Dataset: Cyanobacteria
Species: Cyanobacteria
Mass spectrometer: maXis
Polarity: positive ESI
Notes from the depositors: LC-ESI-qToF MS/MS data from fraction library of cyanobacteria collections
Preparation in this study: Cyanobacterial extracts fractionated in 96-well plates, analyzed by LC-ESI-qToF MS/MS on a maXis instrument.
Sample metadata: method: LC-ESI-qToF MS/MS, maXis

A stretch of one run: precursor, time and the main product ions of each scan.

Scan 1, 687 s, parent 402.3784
117.060[2235] 129.983[1569] 132.079[3450] 132.098[1569] 133.083[2195] 136.085[1372] 150.090[10000] 151.093[1412] 207.120[2000] 265.960[4116] 269.205[1922] 291.890[1569] 297.198[1647] 328.257[1764] 342.836[1529] 355.349[1725] 356.051[1647] 399.268[1529] 400.263[2940]

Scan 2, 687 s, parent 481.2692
95.083[574] 119.041[483] 129.986[456] 194.090[495] 199.096[600] 209.038[600] 213.098[574] 240.268[483] 242.288[639] 256.305[574] 266.278[561] 276.160[495] 284.336[639] 319.119[456] 347.158[483] 375.211[574] 410.752[665] 415.152[769] 418.985[522] 420.229[574] 436.232[404] 441.057[483] 441.298[1681] 442.304[2074] 443.266[665] 446.785[534] 478.234[1839] 478.311[430] 478.533[574] 479.230[1786] 479.534[534] 481.263[10000]

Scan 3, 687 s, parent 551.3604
94.063[891] 121.089[911] 129.988[769] 141.056[769] 170.092[1053] 204.112[1053] 226.952[830] 243.292[1073] 244.078[870] 256.275[992] 279.282[830] 296.288[931] 310.306[830] 313.177[830] 348.026[891] 404.095[870] 430.916[769] 439.390[891] 465.526[789] 466.510[891] 468.334[830] 481.260[4797] 482.257[1154] 493.548[850] 497.294[1578] 504.255[850] 505.939[1073] 506.530[810] 534.516[1012] 548.365[749] 548.573[2186] 549.325[1437] 549.423[952] 549.577[2529] 551.359[10000]

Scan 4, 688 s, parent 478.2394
133.085[1888] 153.049[2189] 173.085[1931] 193.052[2361] 240.278[1545] 242.923[1716] 243.112[1846] 256.263[1803] 270.307[1846] 294.180[1888] 339.161[1545] 341.143[1760] 378.875[2404] 409.204[2017] 419.230[1588] 441.297[10000] 442.261[2017] 443.262[1545] 459.290[2146] 475.799[1545] 476.332[1674] 476.502[1760] 478.233[9312]

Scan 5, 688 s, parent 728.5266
165.160[3960] 185.088[3866] 189.158[4055] 218.913[4149] 226.947[10000] 251.008[4244] 279.214[4055] 317.922[4055] 333.249[4149] 352.892[5563] 362.930[3866] 389.031[3866] 438.498[3960] 463.237[5660] 494.579[4433] 505.313[4244] 514.413[4433] 524.826[4433] 550.591[4525] 592.817[5185] 594.968[5563] 619.321[4714] 641.347[4055] 642.340[4149] 657.376[4055] 657.894[3773] 661.509[5092] 676.872[3866] 685.435[6790] 686.456[4622] 687.759[3773] 692.831[3866] 693.554[4149] 711.535[5282] 726.409[7261] 726.468[4149]

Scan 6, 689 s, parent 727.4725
158.964[10000] 164.149[3650] 170.095[3412] 173.017[3889] 199.088[3810] 216.921[3333] 226.869[3650] 226.952[6824] 235.162[3255] 253.888[3650] 271.080[3729] 271.145[3333] 294.955[3650] 298.909[3412] 308.195[4761] 311.201[3572] 327.298[3412] 423.753[4284] 474.306[3967] 491.256[4444] 495.553[3572] 495.597[3333] 529.367[4840] 570.323[3572] 592.811[6190] 634.074[3490] 657.363[4284] 660.556[3333] 678.971[5000] 685.432[9761] 686.443[5078] 687.441[4284] 710.895[3333] 724.559[5712] 725.448[4366] 725.570[4366]

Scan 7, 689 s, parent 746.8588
149.098[4617] 200.948[6705] 226.954[10000] 243.945[4947] 267.972[4835] 268.962[4286] 270.981[5165] 278.108[4395] 304.968[4395] 337.151[5935] 371.235[4947] 430.908[8573] 430.941[4395] 444.344[4947] 447.395[4726] 456.841[4726] 470.939[4395] 476.150[5274] 479.570[4508] 489.303[5056] 495.578[8573] 496.595[4395] 551.478[4508] 576.701[4835] 608.943[5935] 614.101[4835] 633.493[5274] 661.913[4508] 681.410[4286] 687.520[4286] 688.515[4395] 709.382[5165] 710.384[6593] 744.612[7363] 744.857[9016] 744.905[4395]

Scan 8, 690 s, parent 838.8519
90.977[764] 158.962[2749] 197.969[878] 226.951[10000] 228.948[859] 265.960[878] 294.942[1221] 298.916[764] 362.932[1069] 364.915[840] 401.933[801] 430.914[1470] 494.568[1584] 498.897[1107] 502.988[782] 537.908[1851] 566.884[6011] 567.322[878] 567.488[801] 569.282[992] 585.465[878] 634.865[2347] 657.954[859] 694.481[801] 701.817[820] 702.866[1927] 703.284[801] 703.986[897] 725.954[782] 769.450[878] 770.845[878] 771.489[1603] 771.610[1278] 772.478[820] 775.502[840] 838.856[935]

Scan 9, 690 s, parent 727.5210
109.103[4546] 158.964[5659] 232.092[4042] 241.043[4343] 251.193[4245] 266.001[4143] 283.222[4245] 284.916[4245] 295.190[4748] 296.220[5457] 363.920[4546] 388.849[6464] 404.835[4546] 456.843[4546] 466.311[4647] 495.583[4245] 501.445[5052] 507.278[4143] 522.595[5153] 524.823[6869] 528.854[4143] 544.085[4748] 556.772[4245] 660.353[4444] 660.490[6464] 661.390[4647] 663.439[4245] 679.518[6464] 685.437[10000] 686.438[6973] 687.446[7477] 725.428[5758] 725.479[7072] 725.595[4444] 725.675[4849] 725.713[4748]

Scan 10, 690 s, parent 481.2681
155.072[2001] 160.961[1450] 166.087[1594] 187.056[1421] 207.066[1131] 217.108[1334] 228.224[1102] 229.100[1246] 238.248[1392] 254.278[1014] 255.285[1450] 256.305[1508] 284.268[1421] 297.163[1073] 310.337[1218] 311.007[1189] 311.105[1102] 346.990[1218] 353.153[1334] 405.011[1102] 405.344[1334] 413.438[1073] 413.831[1073] 434.758[1246] 441.295[10000] 442.293[3015] 444.297[1189] 446.784[1275] 448.338[1073] 451.229[1392] 461.288[1131] 478.227[2784] 479.232[2088] 479.364[1160]

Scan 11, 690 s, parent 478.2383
149.028[1263] 164.899[1263] 175.149[1438] 205.066[1649] 242.282[1333] 254.288[1333] 256.293[1404] 271.079[1438] 293.176[1404] 302.176[1685] 342.253[1263] 395.126[1509] 419.217[1965] 421.285[1614] 433.353[1578] 435.248[1404] 435.368[1438] 441.296[2386] 442.260[1614] 475.181[1790] 475.256[1438] 475.307[1930] 475.493[1859] 476.262[1544] 476.514[1228] 478.233[10000]

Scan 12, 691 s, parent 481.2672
127.047[2204] 127.162[1457] 128.964[1496] 149.038[1928] 150.945[1417] 181.118[1575] 201.000[2244] 226.273[1967] 226.970[1221] 240.296[1417] 254.305[1496] 265.257[1614] 297.191[2204] 299.349[1496] 349.225[1496] 359.159[2047] 375.713[1811] 403.260[1693] 410.798[1535] 429.375[1377] 438.501[1575] 439.314[1614] 441.341[10000] 442.348[1181] 447.117[1771] 476.729[1967] 477.846[1928] 478.285[4605] 478.390[1693] 478.569[1221] 478.786[1771] 478.965[1693] 479.288[3739]

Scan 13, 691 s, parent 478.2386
184.908[3439] 213.140[3751] 228.254[2814] 235.226[3439] 239.146[4298] 242.302[3282] 259.797[3203] 264.292[3674] 271.107[2814] 273.176[5081] 285.181[4140] 294.336[2814] 297.053[3203] 343.037[4456] 345.071[3047] 409.693[2735] 441.336[10000] 442.348[3126] 459.323[5316] 460.325[3516] 462.551[2891] 475.327[2500] 475.400[3203] 475.454[2970] 476.350[3516] 476.529[3909]

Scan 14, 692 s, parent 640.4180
198.255[3717] 216.946[3629] 226.978[6991] 227.980[4249] 230.134[3540] 243.157[3806] 254.314[3717] 265.990[4603] 311.317[3717] 333.968[3717] 343.265[4249] 349.254[3983] 362.966[6814] 375.230[4957] 402.274[4072] 404.961[3629] 432.909[3451] 439.197[3894] 481.320[3894] 504.273[3629] 509.022[3983] 553.364[3806] 559.614[3540] 569.374[5135] 570.370[3717] 574.564[10000] 575.572[6017] 583.933[4426] 591.344[3629] 599.645[3806] 619.667[3629] 625.194[3451] 637.280[3540] 637.430[5485] 638.479[6637] 638.738[3540]

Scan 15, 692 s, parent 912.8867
147.127[3481] 156.148[3333] 158.985[3110] 175.974[2964] 209.068[3853] 226.974[10000] 235.152[3186] 242.950[2964] 252.910[3037] 265.994[4297] 311.159[4148] 318.725[2888] 323.239[3777] 349.221[3037] 362.964[5483] 369.203[3555] 401.982[3999] 469.365[3853] 472.947[3704] 478.286[2888] 498.977[3110] 522.676[3037] 527.879[3630] 555.285[2888] 583.952[3186] 605.981[3926] 630.345[2964] 742.957[3186] 751.570[2964] 773.046[4148] 778.562[3333] 860.440[2888] 864.935[3037] 909.654[2964] 909.870[3037] 910.591[3777]

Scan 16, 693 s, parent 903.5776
105.080[1377] 226.975[8650] 265.988[2389] 409.242[1403] 430.952[2493] 460.276[3454] 469.967[1740] 492.298[3609] 498.958[2858] 505.266[2285] 519.290[4363] 520.298[8439] 521.302[3403] 522.299[2207] 523.284[1740] 547.324[1897] 548.333[2338] 565.333[1558] 566.941[2311] 575.315[4233] 593.333[2701] 605.998[1429] 606.348[10000] 607.344[4806] 634.942[3661] 635.036[1454] 636.352[2181] 661.387[2572] 662.367[1403] 702.941[1922] 703.407[1506] 704.419[1662] 770.933[2001] 801.635[1429] 886.655[2519] 901.649[2311]

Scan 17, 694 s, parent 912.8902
129.997[3196] 226.971[10000] 244.162[5000] 265.991[8276] 271.006[3689] 333.253[3115] 362.969[8936] 420.929[4836] 424.965[3606] 426.995[3606] 430.958[5820] 438.538[3115] 441.302[3196] 442.277[3196] 447.028[4180] 447.952[3442] 459.960[4590] 472.960[4099] 478.307[3525] 486.259[3115] 496.659[3362] 507.169[3525] 522.652[7539] 540.294[3115] 540.544[3115] 579.334[5410] 584.968[3606] 605.943[5654] 605.971[7622] 615.141[3196] 634.946[3525] 649.468[3196] 731.833[3525] 737.595[4426] 742.962[5000] 774.907[3196]

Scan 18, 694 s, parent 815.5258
90.977[4087] 120.986[3913] 158.959[5652] 165.012[3478] 200.954[3478] 226.951[10000] 228.134[4783] 243.170[4174] 267.975[4000] 270.976[7913] 294.940[4609] 300.960[3478] 309.213[3565] 320.863[3739] 326.916[3565] 337.140[3826] 362.920[3652] 397.246[4174] 430.910[5826] 452.528[3739] 461.288[4522] 494.569[8870] 495.563[5652] 498.992[3739] 499.898[4087] 533.441[4087] 535.265[4783] 540.923[4087] 542.930[3565] 608.893[6957] 609.778[3478] 652.757[3652] 677.070[4000] 681.321[3565] 804.597[3826] 811.551[3652]

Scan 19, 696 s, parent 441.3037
129.985[614] 188.100[930] 201.103[666] 239.091[1070] 242.904[737] 245.095[666] 275.116[1123] 286.151[631] 286.306[789] 302.176[719] 306.890[755] 334.962[737] 371.163[631] 403.235[912] 406.206[1596] 407.720[719] 438.237[2211] 438.389[1263] 438.502[10000] 439.246[1632] 439.347[544] 439.505[5071]

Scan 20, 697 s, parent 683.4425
131.997[497] 158.963[543] 165.089[451] 195.056[543] 206.946[555] 224.079[509] 226.953[1515] 228.053[497] 235.211[601] 242.929[486] 249.141[682] 262.869[428] 272.162[497] 283.089[509] 283.280[555] 311.296[439] 320.871[821] 333.238[509] 362.920[717] 378.000[601] 388.842[844] 410.131[555] 411.943[439] 443.962[509] 459.192[578] 464.329[509] 494.580[509] 495.255[428] 507.306[543] 537.329[428] 592.378[462] 612.194[543] 668.443[578] 681.401[682] 681.458[763] 683.438[10000]

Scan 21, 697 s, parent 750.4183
179.112[441] 257.939[389] 265.191[308] 265.956[338] 291.241[308] 329.174[360] 358.952[308] 362.930[418] 365.890[345] 417.890[374] 430.925[529] 449.338[345] 494.571[308] 511.276[382] 554.366[448] 577.361[316] 582.864[345] 623.295[331] 679.417[360] 683.425[477] 685.438[485] 693.355[822] 694.345[463] 709.380[10000] 710.384[3796] 711.382[3899] 711.575[323] 712.124[499] 712.382[2365] 713.398[396] 726.766[360] 746.849[1447] 747.597[426] 747.850[1725] 748.517[352] 748.846[433]

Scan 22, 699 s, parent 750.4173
141.184[235] 158.959[213] 226.951[299] 256.958[231] 286.138[253] 296.344[217] 303.233[253] 322.977[204] 368.212[204] 442.311[226] 443.895[204] 445.771[222] 475.967[208] 506.552[208] 572.264[208] 653.317[303] 683.433[326] 687.554[204] 693.345[1168] 694.352[340] 695.346[462] 709.378[10000] 709.507[253] 710.383[4250] 711.381[4514] 712.382[2295] 713.408[439] 746.838[1141] 747.845[1041] 748.565[204] 748.857[530]

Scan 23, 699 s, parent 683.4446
107.965[3575] 148.031[3575] 158.960[6142] 210.046[4217] 226.949[3668] 227.951[4217] 228.956[4217] 230.104[4127] 239.242[3668] 266.287[4586] 283.266[4769] 289.230[3668] 292.962[4034] 327.068[4310] 331.177[4310] 377.984[4401] 386.850[4401] 391.188[4217] 415.160[3668] 450.047[4676] 457.296[4127] 461.339[3668] 476.367[3944] 495.584[3851] 503.859[3668] 539.559[3944] 566.884[3851] 572.426[4034] 608.408[4034] 613.338[10000] 614.328[3668] 648.397[4769] 679.437[4217] 681.400[6051] 681.472[4493] 681.554[4310]

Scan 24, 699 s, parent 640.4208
98.067[6385] 122.094[9399] 142.053[4820] 158.959[7470] 170.090[4940] 197.969[8551] 251.143[9279] 262.875[5420] 311.285[7350] 375.199[5300] 401.937[9279] 437.140[9640] 447.917[5785] 455.229[6265] 469.041[4940] 508.935[5060] 553.303[5300] 569.311[10000] 570.321[4940] 571.526[5300] 572.564[5060] 573.359[5661] 574.537[6025] 575.019[4820] 583.325[4820] 595.526[4820] 621.670[5785] 636.486[4820] 637.360[6265] 637.428[7230] 637.511[7590] 637.667[5180] 638.217[5541] 638.402[6866] 638.674[7350] 638.798[5060]

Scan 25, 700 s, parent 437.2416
155.065[5572] 165.017[7426] 184.890[5283] 185.885[5855] 227.206[6998] 234.890[7281] 252.872[10000] 261.087[5427] 297.064[5999] 301.182[7426] 315.301[5139] 321.880[5855] 351.140[5000] 352.204[5139] 352.985[6282] 372.175[5427] 391.373[5711] 394.079[5139] 403.279[6715] 424.889[9428] 434.274[5000] 434.310[5855] 435.199[5283] 435.224[6143] 435.328[5999]

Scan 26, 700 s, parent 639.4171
107.086[583] 122.097[952] 177.099[464] 197.973[476] 200.954[487] 226.949[1808] 243.112[630] 265.961[487] 268.960[571] 273.151[618] 282.316[487] 283.263[559] 300.339[583] 301.164[583] 311.302[487] 313.293[499] 315.198[487] 352.888[464] 362.918[499] 364.916[464] 401.969[487] 437.149[833] 473.274[559] 485.252[547] 508.561[547] 569.316[2009] 570.893[547] 571.421[606] 617.420[535] 620.559[476] 620.594[476] 636.647[547] 637.368[856] 637.401[535] 637.446[606] 639.408[10000]

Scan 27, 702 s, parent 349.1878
73.992[372] 203.139[482] 214.965[493] 279.145[493] 281.170[412] 284.145[352] 308.944[362] 326.335[402] 331.268[402] 347.124[362] 347.171[402] 347.269[573] 349.183[10000]

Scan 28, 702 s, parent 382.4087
158.159[1155] 187.054[901] 215.052[1085] 269.170[947] 296.327[1432] 306.124[1155] 313.111[947] 315.192[924] 338.934[831] 341.191[1085] 382.404[10000]

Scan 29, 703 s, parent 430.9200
90.972[556] 156.066[611] 158.964[2361] 172.113[651] 226.841[570] 226.952[10000] 227.955[706] 228.962[583] 243.174[841] 260.092[597] 265.960[543] 283.113[638] 293.102[624] 294.941[679] 311.289[489] 311.314[665] 317.103[597] 320.864[679] 351.970[489] 362.241[475] 362.942[638] 415.251[963] 417.265[570] 428.245[489] 429.172[1194] 429.274[963] 429.317[2021]

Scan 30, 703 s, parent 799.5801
136.118[1172] 158.962[1985] 184.887[1077] 200.103[718] 226.949[4612] 227.959[1077] 256.956[794] 258.893[718] 265.962[813] 294.925[737] 320.871[1399] 361.878[737] 362.925[2268] 418.905[756] 430.913[1606] 458.839[775] 498.907[889] 520.690[908] 531.886[737] 538.918[756] 566.889[1002] 569.365[775] 600.873[756] 634.867[1096] 634.933[794] 635.884[870] 690.676[756] 729.464[851] 763.992[908] 766.453[870] 796.626[1077] 797.463[775] 797.531[1172] 797.673[1512] 797.778[756] 799.570[10000]

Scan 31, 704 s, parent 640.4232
122.095[4766] 158.961[4649] 171.062[4883] 184.883[5000] 189.036[5347] 200.946[4649] 213.119[7209] 226.953[9766] 228.126[5113] 256.232[5000] 265.958[5000] 271.894[4649] 294.940[5695] 301.175[7674] 301.230[4649] 311.363[7092] 371.252[5000] 375.181[6277] 401.932[8369] 402.952[5347] 436.176[4883] 437.986[5000] 456.820[4766] 510.868[5000] 515.905[6277] 541.259[5347] 566.348[5000] 569.314[10000] 573.390[6046] 595.605[5113] 610.331[4883] 637.362[5347] 637.443[5582] 637.486[5465] 638.289[4883] 638.735[5230]

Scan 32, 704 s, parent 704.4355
129.987[1855] 147.084[798] 147.119[2096] 158.964[4006] 188.150[891] 189.157[1169] 218.917[872] 226.951[6680] 233.107[816] 248.063[1002] 265.959[1484] 289.091[2319] 321.071[798] 345.163[4099] 347.170[891] 348.075[1539] 359.180[1021] 361.138[4304] 362.931[2634] 363.915[816] 388.835[872] 401.219[1763] 401.940[1151] 430.913[10000] 461.923[816] 469.928[872] 495.255[1151] 498.902[2134] 566.886[2783] 634.873[1428] 634.964[835] 665.012[909] 700.466[872] 701.406[983] 702.413[946] 704.427[7754]

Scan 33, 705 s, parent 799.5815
59.081[837] 107.935[820] 158.964[1641] 197.975[803] 216.922[803] 226.948[1954] 243.923[803] 249.909[751] 265.971[768] 294.939[820] 320.864[908] 345.237[768] 362.933[2688] 388.247[837] 389.849[786] 401.935[715] 430.917[1292] 441.314[786] 498.906[1973] 522.600[751] 524.835[803] 566.889[1396] 580.864[803] 599.547[733] 635.420[768] 657.447[1222] 663.468[803] 663.909[908] 671.453[715] 678.968[873] 728.475[803] 795.514[1152] 796.677[751] 797.480[786] 797.564[1187] 799.574[10000]

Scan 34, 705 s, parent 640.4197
122.096[2043] 123.105[2116] 129.997[1496] 171.065[1386] 173.083[1423] 226.953[7591] 228.960[1971] 233.077[1715] 265.968[1606] 283.257[1386] 284.260[1496] 301.184[2006] 329.178[1569] 366.055[1533] 375.213[2079] 383.243[1533] 391.190[1824] 401.938[1606] 429.329[1898] 437.212[2408] 440.222[1423] 440.252[1569] 478.533[2627] 498.892[1533] 504.223[1496] 504.997[1423] 552.841[1460] 553.291[1715] 569.311[2226] 570.316[2299] 571.327[2263] 574.473[1861] 620.661[2371] 637.396[2371] 638.316[1569] 640.415[10000]

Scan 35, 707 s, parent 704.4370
66.061[736] 141.854[970] 145.836[970] 147.148[2124] 148.161[970] 159.004[5552] 163.035[770] 177.133[887] 189.224[1037] 190.209[786] 227.008[10000] 228.014[1640] 252.195[786] 289.171[3012] 290.175[2424] 292.085[1137] 305.152[1004] 345.247[5971] 346.253[1974] 348.171[1221] 361.227[2157] 362.238[1238] 363.014[2792] 364.032[937] 401.325[1673] 402.043[786] 402.335[1020] 418.371[770] 431.022[4750] 432.025[1087] 470.070[820] 499.026[1823] 567.030[1823] 570.462[1305] 593.435[753] 701.581[1856]

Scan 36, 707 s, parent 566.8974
90.997[2715] 156.984[1173] 159.004[5215] 184.954[1852] 188.145[1357] 213.132[1327] 227.008[10000] 228.008[1482] 234.956[1698] 266.030[2161] 269.078[1266] 275.179[1266] 295.011[3672] 295.351[1204] 363.016[9629] 364.020[1482] 386.151[1142] 405.279[1357] 427.973[1173] 431.020[3240] 432.026[1204] 433.326[1296] 437.343[1142] 442.382[1296] 459.061[1698] 499.920[1173] 500.036[1235] 519.610[1482] 520.585[1266] 522.694[2438] 548.735[2098] 564.501[1389] 564.705[2068] 564.738[2037] 564.843[1266]

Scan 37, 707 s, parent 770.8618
90.998[1102] 130.016[864] 159.004[3606] 165.074[929] 227.008[10000] 229.023[1231] 285.265[1274] 294.039[950] 294.968[929] 305.056[886] 359.273[864] 363.018[4297] 374.651[907] 431.021[3284] 432.022[1015] 448.022[886] 462.329[972] 463.979[886] 465.008[886] 470.049[1685] 473.201[2311] 494.688[1317] 499.029[3347] 501.033[1210] 534.046[886] 547.474[907] 561.989[994] 564.001[907] 567.027[2246] 568.043[929] 573.643[972] 635.029[2095] 699.667[907] 701.696[972] 703.044[1188] 712.701[1404]

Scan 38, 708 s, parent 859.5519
130.021[2515] 136.022[2715] 159.006[2649] 159.156[2715] 198.022[2847] 216.978[2715] 227.008[10000] 266.022[6421] 301.264[2649] 312.137[4571] 315.268[2782] 323.045[2515] 385.337[3377] 431.026[4238] 444.456[2649] 445.153[2582] 456.102[2515] 456.944[2914] 461.038[3245] 494.058[3046] 494.693[4372] 495.693[4303] 512.451[3510] 516.017[2515] 527.420[2715] 549.129[2715] 549.512[2649] 619.587[3113] 625.622[3443] 654.043[2715] 660.151[2582] 706.629[2515] 711.723[2582] 720.037[2649] 727.180[3046] 771.155[3245]

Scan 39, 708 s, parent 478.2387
107.993[4457] 133.117[10000] 138.175[4675] 177.160[5871] 188.148[6413] 252.948[4240] 256.323[4022] 266.027[4893] 277.210[4022] 301.250[3479] 371.257[4350] 401.425[4240] 405.231[3915] 433.451[5435] 437.455[4132] 442.331[4022] 459.411[4782] 460.393[4457] 462.548[3915] 472.701[3044] 475.372[4240] 475.489[5328] 475.828[4022] 476.395[4350] 476.440[3587]

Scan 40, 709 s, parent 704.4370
147.154[1565] 159.005[3247] 161.182[762] 225.118[688] 227.010[9216] 231.101[582] 266.034[1386] 289.172[1280] 292.091[593] 295.016[1301] 335.285[593] 345.247[4676] 346.249[1873] 347.255[582] 348.173[857] 361.231[1259] 363.021[4519] 364.026[804] 365.030[804] 401.326[1259] 402.330[645] 404.246[656] 431.024[10000] 432.028[1492] 495.391[645] 496.412[614] 499.027[3554] 518.463[593] 551.474[624] 567.026[3375] 568.029[984] 569.476[815] 635.037[1734] 663.631[1545] 685.676[741] 701.571[1608]
